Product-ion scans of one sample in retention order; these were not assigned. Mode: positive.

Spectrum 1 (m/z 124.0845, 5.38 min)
124.0864/100
109.0292/9
107.0594/7
84.9591/4

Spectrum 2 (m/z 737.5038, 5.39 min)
737.5025/100
117.0922/3
184.0712/3
630.0413/1
735.5732/1
540.8896/1
592.0963/1
635.0242/1
535.1627/1
266.1152/1
713.3237/1
421.9653/1
475.1553/1
248.1042/1

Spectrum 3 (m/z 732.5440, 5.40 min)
732.5461/100
175.1321/17
715.5117/17
241.1154/16
694.2499/15
168.0696/15
615.7188/13
291.2129/13
318.9059/13
334.8296/13
688.9787/13
184.0757/12
544.7715/12
602.7156/12

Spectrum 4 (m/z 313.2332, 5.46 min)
149.0601/100
105.0333/11
150.0606/10
294.1688/4
217.9909/4
297.2028/4
207.0970/4
311.2604/4
241.0039/3
101.0442/3
237.2266/3
82.0263/3
205.0113/3
254.1427/3

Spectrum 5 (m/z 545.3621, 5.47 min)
545.3654/100
162.1098/32
543.3555/16
442.8045/15
503.3259/13
313.1826/11
392.4692/10
474.8334/10
497.2017/9
135.1187/9
178.0077/8
487.3589/8
524.0115/8
527.0655/8

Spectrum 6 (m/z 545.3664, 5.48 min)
545.3635/100
162.1147/30
543.2646/6
487.2779/6
503.2682/6
531.2887/6
297.1320/6
512.0302/5
343.0849/5
281.1650/5
347.1338/5
455.2244/5
480.0668/5
505.2268/5

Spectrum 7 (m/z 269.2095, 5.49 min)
269.2089/100
173.0088/11
198.0120/10
86.0274/10
113.0424/10
125.0971/9
195.0105/9
170.9548/8
263.0033/7

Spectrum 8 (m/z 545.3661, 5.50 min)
545.3680/100
162.1147/15
215.0297/8
526.3647/7
366.2321/7
517.2866/7
494.7205/7
111.0310/6
123.0813/6
211.1371/6
239.1435/6
369.9676/6
428.8521/6
335.0111/6

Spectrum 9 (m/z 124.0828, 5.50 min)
106.0645/100
108.0464/67
84.0432/53

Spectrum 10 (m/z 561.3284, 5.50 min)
561.3206/100
423.1035/11
169.0299/11
284.1472/10
530.7153/10
190.9640/9
369.0855/9
286.0516/9
318.8813/9
390.8680/9
462.3206/8
359.1154/8
520.0352/8
536.2531/8

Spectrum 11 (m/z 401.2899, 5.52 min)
401.2846/100
399.3098/12
133.0700/7
233.9862/5
383.3390/5
399.2784/4
399.2456/4
166.0854/4
262.8517/4
357.0064/4
382.1552/4
392.1343/4
399.3649/4
297.9333/3

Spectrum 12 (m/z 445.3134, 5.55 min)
445.3104/100
428.3224/11
183.0950/11
422.0298/11
295.2333/11
443.3299/10
298.1403/10
383.9990/10
443.1959/10
419.1801/9
286.9914/9
252.2632/8
84.0437/8
129.0503/8

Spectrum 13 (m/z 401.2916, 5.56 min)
401.2859/100
399.3040/11
399.2452/7
380.0260/5
95.0827/5
168.9705/5
381.9911/5
299.1681/5
356.1004/5
165.0984/5
390.0911/5
257.1411/5
93.0693/4
125.0947/4

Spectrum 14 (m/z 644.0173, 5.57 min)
644.0096/100
338.1206/13
222.8856/12
439.6985/10
154.9358/9
177.0957/9
178.1366/9
408.2453/9
586.1971/9
286.9934/9
345.1285/9
495.0568/9
521.6522/9
75.0452/7

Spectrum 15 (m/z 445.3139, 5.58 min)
445.3156/100
165.0940/15
410.3227/14
443.3187/12
306.2984/10
212.0301/9
242.0151/9
117.0582/9
323.9386/8
313.2467/8
420.2017/8
119.0873/7
148.0586/7
153.0246/7

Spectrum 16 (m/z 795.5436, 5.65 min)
795.5478/100
642.2346/3
367.3398/3
198.8890/3
782.0972/3
179.0173/2
237.0846/2
441.2185/2
704.5068/2
672.8502/2
300.1574/2
595.2351/2
773.0540/2
126.0624/2

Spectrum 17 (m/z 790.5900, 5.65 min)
790.5977/100
233.1788/93
184.0726/74
168.0388/59
643.3130/56
768.4062/52
495.6008/51
774.5986/42
770.0817/40
773.5549/40
360.0513/38
402.0232/38
598.9454/38
343.1617/37

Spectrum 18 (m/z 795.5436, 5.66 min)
795.5414/100
538.5228/3
350.0706/2
791.6210/2
544.8514/2
604.9605/2
711.0245/2
785.9199/2
300.1380/2
707.3925/2
659.0945/2
403.1604/2
667.2160/2
184.0721/2

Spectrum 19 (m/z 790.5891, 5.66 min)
790.5891/100
117.0921/52
184.0726/52
726.0628/42
645.2855/37
125.0027/31
159.0071/30
297.1314/29
602.0244/29
465.2314/28
773.5640/28
205.1230/27
349.1053/27
363.0684/27

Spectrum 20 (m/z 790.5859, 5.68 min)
790.5876/100
117.0905/68
184.0739/56
773.5502/42
639.1136/35
349.2620/32
344.8876/29
176.1334/25
411.2361/25
292.2171/25
173.0443/24
361.8523/24
214.1320/23
295.0882/23

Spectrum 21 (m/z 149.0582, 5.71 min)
149.0609/100
105.0391/15
91.0537/8
131.9949/3

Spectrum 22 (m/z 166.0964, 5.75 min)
124.0864/100
166.0978/76
102.9719/27
125.0890/15
84.9605/10
161.9995/7
122.0872/6
125.0411/4

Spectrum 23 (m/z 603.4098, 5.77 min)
341.3035/100
603.4116/57
342.3011/17
421.2686/14
173.0228/13
583.3339/12
335.0699/10
299.1478/10
261.0402/8
343.3113/8
565.3208/8
230.0349/8
337.1083/8
181.0798/8

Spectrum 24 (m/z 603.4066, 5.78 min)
603.4088/100
341.3053/75
342.3078/18
583.3226/17
421.2656/10
335.0786/8
427.3895/8
343.3106/6
558.2736/6
373.6582/6
584.3336/6
570.8826/6
154.9353/6
585.3262/6

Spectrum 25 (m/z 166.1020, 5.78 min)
124.0852/100
166.0997/64
84.9582/14
104.0384/13
108.0034/9
83.9409/8
120.0769/8
126.0657/8
143.9943/8
148.0873/8

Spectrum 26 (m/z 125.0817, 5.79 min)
125.0809/100
84.9605/16
102.9691/16
83.0456/12
112.0410/11
80.0506/8
83.0610/8

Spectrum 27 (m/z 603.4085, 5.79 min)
341.3068/100
603.4079/95
342.3081/42
583.3245/31
557.2852/16
565.3204/12
421.2684/10
341.2573/9
441.2835/8
557.1856/8
335.0706/7
155.0049/6
561.3704/6
372.0767/6

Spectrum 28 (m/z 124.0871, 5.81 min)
124.0864/100
83.0610/10

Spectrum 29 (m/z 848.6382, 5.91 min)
848.6402/100
356.7997/62
756.0133/49
802.5255/48
784.0443/44
792.5021/44
804.0217/43
553.0007/40
789.2595/40
175.1369/36
445.2469/36
812.2672/35
117.0842/33
198.9762/33

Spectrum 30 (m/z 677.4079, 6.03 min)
677.4087/100
184.0708/25
538.5209/25
365.1326/21
337.1065/14
539.5362/11
631.3376/11
639.2897/10
144.0671/10
631.4138/10
284.2956/9
156.9888/9
474.4940/8
520.5137/8

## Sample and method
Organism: Homo sapiens
MS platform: impact
Material: feces
Time: day 2
Extract: ethanol-water (9:1)
Method: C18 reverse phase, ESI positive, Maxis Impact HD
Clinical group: healthy
Data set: Malawi Legume Study
Keywords: Stool, metabolomics
